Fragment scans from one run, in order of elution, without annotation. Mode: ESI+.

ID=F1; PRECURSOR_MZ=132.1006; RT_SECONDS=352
132.1008: 64
130.0316: 6
123.9626: 10
121.9641: 21
113.9573: 4
87.0232: 7
86.0933: 100

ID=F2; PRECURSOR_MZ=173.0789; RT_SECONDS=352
173.0772: 100
167.0137: 10
154.9661: 10
150.9665: 9
150.0115: 21
149.9452: 16
149.0035: 13
132.0038: 14
131.9274: 20
130.0576: 9
84.9598: 8

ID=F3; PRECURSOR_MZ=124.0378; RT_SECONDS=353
124.0371: 100
121.0247: 6
113.9613: 5
102.9451: 3
96.0315: 5

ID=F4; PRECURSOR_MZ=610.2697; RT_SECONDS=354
607.3890: 13
607.3403: 11
594.4063: 9
591.3958: 7
591.2768: 9
588.2568: 34
587.2547: 79
572.2539: 9
569.2502: 67
561.3054: 8
551.2386: 9
490.2933: 21
489.2899: 61
472.2804: 25
471.2773: 100
469.2656: 9
453.2674: 32
435.2605: 12

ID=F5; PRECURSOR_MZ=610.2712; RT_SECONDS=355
589.2685: 10
588.2620: 32
587.2541: 58
571.2513: 9
570.2374: 15
569.2431: 82
490.2973: 18
489.2828: 55
487.2750: 12
473.2924: 13
472.2787: 22
471.2778: 100
455.2744: 13
454.2758: 17
453.2690: 37
448.2262: 10
435.2551: 26
213.1281: 10

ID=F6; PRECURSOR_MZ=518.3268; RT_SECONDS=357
518.3273: 100
516.3966: 5
495.2521: 4
477.2596: 10
477.1852: 4
474.2764: 3
450.2672: 4
449.2604: 11
432.2567: 2
431.2420: 4
357.2096: 3
284.1684: 2
244.1338: 3
203.0502: 3
187.1131: 2
181.1031: 3
149.1303: 2
130.0876: 2

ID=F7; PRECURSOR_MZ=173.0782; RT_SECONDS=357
173.0795: 100
150.9731: 9
150.0113: 12
149.9479: 10
138.9622: 10
132.0077: 6
131.9264: 14
121.0008: 8
90.9035: 8

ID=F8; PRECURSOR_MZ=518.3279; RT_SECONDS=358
518.3300: 100
516.3869: 8
516.2888: 7
515.3679: 9
515.3095: 10
507.4969: 10
501.2174: 9
477.2523: 16
453.2442: 7
449.2641: 26
439.1887: 7
371.2582: 7
334.2148: 9
320.1544: 6
230.1190: 7
204.0555: 7
203.0480: 9
157.0986: 10

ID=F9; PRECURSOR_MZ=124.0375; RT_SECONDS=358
124.0381: 100
122.0191: 2
109.0293: 4
82.9269: 2
80.0483: 4

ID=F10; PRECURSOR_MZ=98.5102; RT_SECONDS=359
96.0111: 100
95.9761: 32
95.0096: 36
88.0221: 27
86.9988: 65
83.0472: 33

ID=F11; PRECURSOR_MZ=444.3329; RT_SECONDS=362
444.3322: 100
442.2138: 9
428.2919: 7
428.2586: 7
427.2845: 6
409.2719: 5
397.2246: 8
353.1995: 5
337.2067: 12
281.2215: 5
280.1463: 5
275.2445: 7
198.1317: 5
173.1308: 6
169.1070: 5
167.1495: 5
141.9049: 5
85.0261: 8

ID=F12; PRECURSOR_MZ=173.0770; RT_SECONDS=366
173.0765: 100
156.9752: 5
154.9730: 9
153.9584: 7
151.9828: 7
151.9344: 5
150.0108: 19
149.9380: 20
131.9241: 12
130.0063: 6
127.0933: 9
104.0037: 7
84.9573: 6

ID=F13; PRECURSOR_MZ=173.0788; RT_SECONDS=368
173.0789: 100
167.9468: 17
154.9674: 8
154.0780: 11
153.9431: 7
150.0117: 29
149.9340: 16
145.0102: 8
134.1315: 13
132.0054: 12
131.9327: 19
112.9901: 9
111.0550: 7
92.8996: 8
87.0373: 8
83.0867: 18
81.0705: 11

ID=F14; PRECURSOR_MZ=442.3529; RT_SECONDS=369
442.3557: 100
440.3292: 6
422.3280: 4
407.2805: 4
391.0498: 2
369.6790: 3
369.2472: 4
351.1841: 2
331.2018: 3
309.1752: 2
298.1322: 3
277.2123: 3
209.1605: 2
166.0682: 3
149.1317: 3
144.0816: 2
97.0971: 3
85.0261: 7

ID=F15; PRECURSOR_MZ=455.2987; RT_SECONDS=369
455.2962: 100
453.3490: 12
453.2472: 8
453.1831: 12
435.7784: 6
413.2673: 6
401.2314: 7
359.2164: 6
295.1862: 6
277.2175: 12
254.1158: 6
251.2017: 5
221.0889: 5
186.0889: 6
145.1016: 14
131.0836: 7
93.0677: 6
81.0658: 5

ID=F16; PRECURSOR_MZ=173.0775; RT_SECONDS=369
173.0807: 100
169.9424: 11
167.9581: 16
162.0482: 10
150.0097: 6
149.9386: 29
149.0024: 8
132.9392: 13
131.9310: 14
109.1009: 8
90.9015: 9

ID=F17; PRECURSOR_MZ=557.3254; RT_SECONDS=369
557.3234: 100
555.3358: 5
518.3365: 7
517.4749: 7
478.2474: 5
464.3052: 5
443.2516: 5
443.2032: 5
412.2573: 5
380.2831: 5
335.2241: 19
292.1501: 5
279.2334: 11
168.1554: 5
164.9839: 5
138.1409: 5
135.1114: 5
119.0880: 5

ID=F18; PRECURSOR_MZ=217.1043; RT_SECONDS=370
217.1045: 100
215.2573: 11
212.9875: 7
209.1182: 9
204.1260: 20
200.1047: 7
199.8551: 8
194.1024: 10
185.0196: 12
174.9593: 6
152.9811: 13
151.9379: 14

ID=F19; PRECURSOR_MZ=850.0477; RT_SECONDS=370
850.0517: 38
846.4770: 5
846.4230: 4
829.4481: 5
808.9952: 19
808.0009: 100
675.9686: 5
543.9618: 4
471.9722: 6
463.2264: 4
448.2621: 4
446.2109: 7
296.2583: 5
255.8871: 4
204.0132: 4
200.1382: 4
173.0613: 4
136.0724: 4

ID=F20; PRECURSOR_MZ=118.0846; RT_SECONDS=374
118.0867: 100
104.0347: 8

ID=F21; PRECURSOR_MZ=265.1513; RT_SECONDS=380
253.1326: 45
242.1073: 52
237.1644: 45
235.1162: 100
232.1096: 74
223.0424: 48
216.1268: 48
215.0976: 45
214.1019: 58
214.0195: 90
207.9303: 71
194.1342: 52
193.0753: 50
193.0046: 45
187.0657: 50
145.0990: 53
140.9999: 60
81.0623: 56

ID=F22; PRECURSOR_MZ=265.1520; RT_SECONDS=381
257.2038: 58
256.1218: 69
254.1397: 71
249.0582: 87
248.1411: 82
247.2389: 64
245.1386: 60
244.1190: 85
239.2343: 75
232.1158: 100
224.1221: 65
204.1080: 62
188.0706: 65
181.0820: 69
149.0126: 64
132.0755: 58
95.0820: 56
81.0677: 100

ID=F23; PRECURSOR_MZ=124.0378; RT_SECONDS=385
124.0387: 100
121.9608: 5
113.9613: 4
109.0290: 8
100.9367: 3
97.0248: 7
96.0405: 5
90.9434: 5
79.0382: 4

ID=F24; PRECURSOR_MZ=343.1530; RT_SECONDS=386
343.1502: 100
341.3174: 12
341.1955: 12
325.0945: 10
323.2575: 13
312.0159: 11
311.2471: 15
306.2523: 11
299.0954: 11
278.2495: 13
274.1184: 10
259.2035: 13
242.1954: 11
195.1351: 11
186.1485: 19
167.1422: 11
163.0838: 16
81.0665: 11

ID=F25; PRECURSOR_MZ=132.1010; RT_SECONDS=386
132.1006: 96
123.9606: 4
122.0169: 3
121.9650: 44
118.9075: 7
113.9640: 5
86.0939: 100

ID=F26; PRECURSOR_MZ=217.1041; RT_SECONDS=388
217.1042: 100
211.0088: 11
208.1227: 17
197.0985: 12
195.1135: 9
195.0300: 10
190.9701: 7
189.1130: 7
185.1046: 7
177.0034: 14
174.9776: 8
174.1046: 5
165.0097: 11
159.9724: 9
152.0596: 10
150.9363: 7
133.9257: 9
125.0549: 7

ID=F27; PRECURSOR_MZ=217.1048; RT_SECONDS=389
217.1062: 100
211.0642: 9
195.0916: 12
195.0307: 7
194.9815: 6
193.1350: 8
192.9756: 6
177.0126: 15
176.9504: 6
174.9837: 12
159.0063: 9
153.0202: 7
135.9274: 7
133.9236: 5
125.0912: 6
100.0716: 7

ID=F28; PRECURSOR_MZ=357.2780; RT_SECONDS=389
355.2646: 100
355.1943: 17
341.1845: 16
337.3859: 16
320.2836: 21
313.2285: 21
306.2131: 29
299.2000: 15
259.1650: 23
234.8997: 16
227.1278: 15
191.1072: 20
177.1272: 19
149.1306: 34
146.0927: 16
133.0996: 21
107.0884: 17
81.0682: 25

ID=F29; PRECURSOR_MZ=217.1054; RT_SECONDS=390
217.1046: 100
215.1205: 14
201.1519: 9
195.1151: 8
193.9777: 6
182.9753: 11
169.1077: 11
163.1555: 9
152.9967: 8
151.9404: 8
139.9890: 7
109.0979: 8
83.0183: 16

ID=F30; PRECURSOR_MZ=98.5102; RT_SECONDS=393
96.0086: 82
95.0002: 17
90.0058: 21
87.0027: 100
86.9864: 22

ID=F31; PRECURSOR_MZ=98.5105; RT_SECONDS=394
98.5100: 100
95.5107: 11
87.5022: 8
86.0025: 6

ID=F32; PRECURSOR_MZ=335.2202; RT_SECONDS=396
335.2231: 100
331.1109: 15
326.9043: 13
316.2236: 15
315.1190: 14
298.1331: 19
270.1518: 14
270.1125: 15
261.1018: 12
250.1662: 12
247.1477: 16
205.1166: 16
193.0509: 13
175.0675: 12
173.1343: 13
148.0561: 14
133.0653: 18
107.0858: 14

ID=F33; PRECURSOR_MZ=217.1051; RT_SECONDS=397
217.1056: 100
211.0122: 8
209.1577: 10
208.9712: 7
206.9838: 6
204.1189: 7
197.1243: 6
174.9543: 5
173.0775: 10
161.0692: 5
154.9874: 4
150.0006: 10
139.0093: 9
135.9257: 5
131.0824: 7
113.0581: 7
110.8994: 4
85.0377: 7

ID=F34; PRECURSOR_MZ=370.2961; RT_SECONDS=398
370.2972: 100
355.2589: 9
346.0761: 4
336.2647: 5
311.2147: 5
269.2682: 4
268.2628: 15
260.1346: 3
236.1530: 5
209.1920: 4
191.1769: 4
145.1018: 4
144.0991: 4
137.1048: 3
129.0987: 3
128.9962: 3
86.0611: 3
85.0266: 45

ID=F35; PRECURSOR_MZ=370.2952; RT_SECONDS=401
370.2967: 100
368.2321: 12
364.9839: 6
351.9220: 6
350.2065: 9
339.1902: 6
335.2597: 6
321.1559: 6
311.2222: 17
191.1795: 9
175.1510: 7
168.9948: 7
146.1038: 6
143.0784: 6
133.0898: 7
85.0257: 22
82.0691: 7
81.0682: 6

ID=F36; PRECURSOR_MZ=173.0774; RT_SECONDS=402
173.0785: 100
168.9474: 5
150.9611: 7
150.0146: 9
149.9408: 13
148.9553: 5
142.9557: 9
139.0142: 7
132.0015: 12
131.9304: 19
131.0358: 5
130.0692: 6
122.0192: 5
113.9352: 8
112.9669: 6
96.9326: 4

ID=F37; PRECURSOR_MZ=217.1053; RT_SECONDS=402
217.1059: 100
203.1069: 12
198.0577: 17
194.1068: 19
173.9772: 12
157.0179: 15
138.0992: 10
134.8303: 8
133.9263: 11
111.9846: 11
109.1013: 12
97.9789: 12

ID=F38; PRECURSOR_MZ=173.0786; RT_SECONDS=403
173.0776: 100
167.9521: 8
150.0119: 6
149.9391: 12
132.0016: 16
131.9287: 19
130.0622: 16
114.0550: 9
110.9104: 8
97.0633: 8
90.9466: 7
88.0735: 6

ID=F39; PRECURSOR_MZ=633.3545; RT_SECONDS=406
633.3555: 100
631.3605: 8
630.9435: 10
630.4266: 11
621.2737: 9
446.3294: 7
415.3183: 8
412.2577: 8
357.2766: 19
347.1865: 7
332.1998: 7
318.3032: 9
288.2880: 8
277.1871: 8
274.1099: 12
203.1127: 8
145.1011: 8
118.0384: 8

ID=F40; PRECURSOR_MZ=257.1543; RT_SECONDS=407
255.1515: 11
246.1489: 38
243.1446: 22
237.1420: 26
235.1366: 5
234.1379: 100
225.1321: 78
216.1263: 13
207.1231: 13
197.1047: 6
184.0916: 13
177.0847: 5
170.0765: 16
169.0699: 7
161.1327: 10
123.1155: 6
107.0819: 6
93.0676: 6

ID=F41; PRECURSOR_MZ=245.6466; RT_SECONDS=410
235.1234: 32
234.1375: 87
228.1417: 20
227.1145: 20
225.1327: 100
216.1307: 21
188.1175: 23
188.0861: 20
175.9970: 19
154.0452: 17
150.1382: 19
147.1155: 31
136.0449: 23
133.0993: 23
121.0382: 18
119.0861: 22
112.9543: 19
107.0871: 41

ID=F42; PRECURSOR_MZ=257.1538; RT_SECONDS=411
255.1586: 14
246.1468: 55
245.1997: 8
245.1492: 9
243.1416: 16
237.1429: 18
234.1377: 100
233.1310: 7
228.1228: 7
225.1335: 95
198.1090: 7
196.0906: 7
178.0963: 8
177.0848: 8
171.0833: 11
147.1164: 12
83.0812: 7
81.0676: 10

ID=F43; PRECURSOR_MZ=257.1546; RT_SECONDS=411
255.1535: 12
247.1607: 7
246.1473: 70
243.1406: 25
237.1427: 27
234.1372: 100
233.1284: 17
227.1310: 7
225.1329: 44
225.0945: 6
216.1277: 8
203.0595: 5
198.1129: 5
164.0781: 7
109.0981: 8
107.0845: 6
93.0683: 5
81.0658: 7

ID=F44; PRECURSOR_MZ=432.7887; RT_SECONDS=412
431.2465: 94
422.2774: 11
421.7821: 31
421.2789: 61
414.7784: 7
414.2386: 10
413.2374: 60
412.7697: 13
412.2740: 85
411.7693: 6
403.7667: 10
403.2719: 24
395.2281: 25
358.2857: 24
357.2789: 100
275.2017: 10
149.1289: 7
135.1151: 7

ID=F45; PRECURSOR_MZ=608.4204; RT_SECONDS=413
608.4182: 88
605.3721: 11
599.9199: 22
467.2705: 10
450.2576: 9
449.2546: 40
448.2473: 9
447.2390: 15
432.2497: 24
431.2475: 46
429.2507: 9
413.2407: 34
402.2632: 9
395.2291: 14
358.2829: 32
357.2800: 100
257.2190: 8
215.1837: 12

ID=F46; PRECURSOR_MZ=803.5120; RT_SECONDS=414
803.5024: 5
433.2948: 7
416.2862: 10
415.2818: 38
413.2680: 31
412.2215: 11
411.2187: 50
410.2690: 5
408.3102: 8
373.2745: 5
357.2754: 11
355.2666: 6
348.2603: 11
347.2587: 65
330.2494: 24
329.2459: 100
308.2654: 11
307.2642: 20

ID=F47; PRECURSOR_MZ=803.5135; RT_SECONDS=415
803.5124: 10
433.2968: 7
415.2831: 24
413.2738: 16
413.2164: 6
412.2226: 7
411.2755: 8
411.2192: 71
410.2659: 29
408.3130: 6
373.2728: 10
348.2603: 18
347.2580: 48
347.2106: 6
330.2492: 37
329.2459: 100
308.2649: 10
307.2633: 17

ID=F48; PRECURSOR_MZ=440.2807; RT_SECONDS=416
440.2772: 21
438.3252: 6
357.2757: 4
300.2621: 13
299.2577: 100
268.2626: 3
224.1550: 3
157.9480: 3
147.1147: 5
145.1012: 9
143.0879: 3

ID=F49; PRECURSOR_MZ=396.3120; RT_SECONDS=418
396.3150: 100
381.1677: 10
377.2033: 10
370.1926: 9
334.2093: 9
303.2341: 9
277.2726: 11
245.1468: 9
237.1835: 9
237.1197: 9
235.2050: 9
197.0671: 15
195.1221: 9
133.0610: 15
131.0939: 9
120.0783: 9
85.0279: 12
81.0649: 22

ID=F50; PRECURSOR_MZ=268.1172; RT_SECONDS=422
265.0608: 93
255.1237: 85
253.1866: 71
233.1865: 78
229.1316: 63
227.0583: 61
226.9394: 61
226.0513: 100
221.1537: 61
221.0395: 98
216.0763: 73
197.1786: 68
193.1507: 63
187.0831: 83
184.1477: 80
179.0278: 76
136.9298: 88
84.0800: 61

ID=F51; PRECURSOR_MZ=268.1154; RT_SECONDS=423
265.8958: 20
249.1535: 19
244.9457: 18
239.1405: 21
226.0642: 100
221.0199: 20
217.1074: 20
214.8603: 31
209.0554: 21
208.9360: 19
204.0269: 19
203.0123: 22
190.0464: 22
167.0437: 23
161.0893: 19
144.0626: 20
96.0858: 26
80.0557: 25

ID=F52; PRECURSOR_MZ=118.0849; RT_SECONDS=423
118.0840: 100
115.0546: 10
104.9413: 10
101.0559: 5

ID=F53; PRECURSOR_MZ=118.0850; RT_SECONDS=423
118.0833: 100
99.0118: 13
89.0115: 10

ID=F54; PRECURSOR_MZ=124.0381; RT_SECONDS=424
124.0382: 100
117.9545: 3
116.9693: 4
84.9433: 4
80.0465: 4
78.0306: 4

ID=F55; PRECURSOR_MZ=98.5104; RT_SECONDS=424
96.0079: 100
90.0060: 9
87.0018: 67
86.0034: 17
82.9973: 28
77.9969: 32

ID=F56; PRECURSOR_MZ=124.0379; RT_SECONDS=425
124.0369: 100
113.9640: 6
106.0276: 4
90.9437: 3

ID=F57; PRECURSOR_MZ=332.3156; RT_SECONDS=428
332.3173: 100
330.2825: 7
314.3060: 17
313.2434: 6
297.2981: 10
296.2957: 16
286.2589: 5
278.2853: 7
273.8763: 5
266.2856: 6
251.0914: 7
237.1373: 5
193.0338: 5
180.1743: 6
166.9752: 6
143.0882: 5
140.8916: 6
93.0721: 5

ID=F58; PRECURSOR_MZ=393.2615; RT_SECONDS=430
393.2595: 99
391.2477: 100
391.1681: 23
379.3102: 20
345.1350: 24
324.1472: 21
323.1963: 20
302.2178: 34
251.1987: 32
245.1251: 21
243.1752: 31
226.1735: 22
216.9611: 22
185.1233: 24
183.1405: 20
109.0961: 28
97.0617: 30
85.0244: 20

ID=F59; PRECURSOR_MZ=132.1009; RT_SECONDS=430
132.1011: 81
124.9543: 9
121.9642: 57
121.0308: 13
113.9644: 25
109.0265: 10
108.9566: 9
108.9141: 9
87.0962: 6
86.0935: 100

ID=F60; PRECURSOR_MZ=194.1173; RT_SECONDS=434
194.1190: 100
187.9716: 9
182.0935: 10
171.9578: 5
169.9640: 16
164.9827: 8
160.9799: 11
153.9544: 5
151.9531: 16
135.0423: 31
128.9846: 7
120.0786: 11
107.9553: 5

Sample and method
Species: Mus musculus
Mass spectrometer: maXis
Material: feces
Extract: ethanol-water (9:1)
Time: 6 months
Antibiotics: none
Treatment: high-fat diet
Method: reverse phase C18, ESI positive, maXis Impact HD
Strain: C57Bl/6
Health: NASH, obesity, no IgA
Genotype: Iga knockout
Dataset: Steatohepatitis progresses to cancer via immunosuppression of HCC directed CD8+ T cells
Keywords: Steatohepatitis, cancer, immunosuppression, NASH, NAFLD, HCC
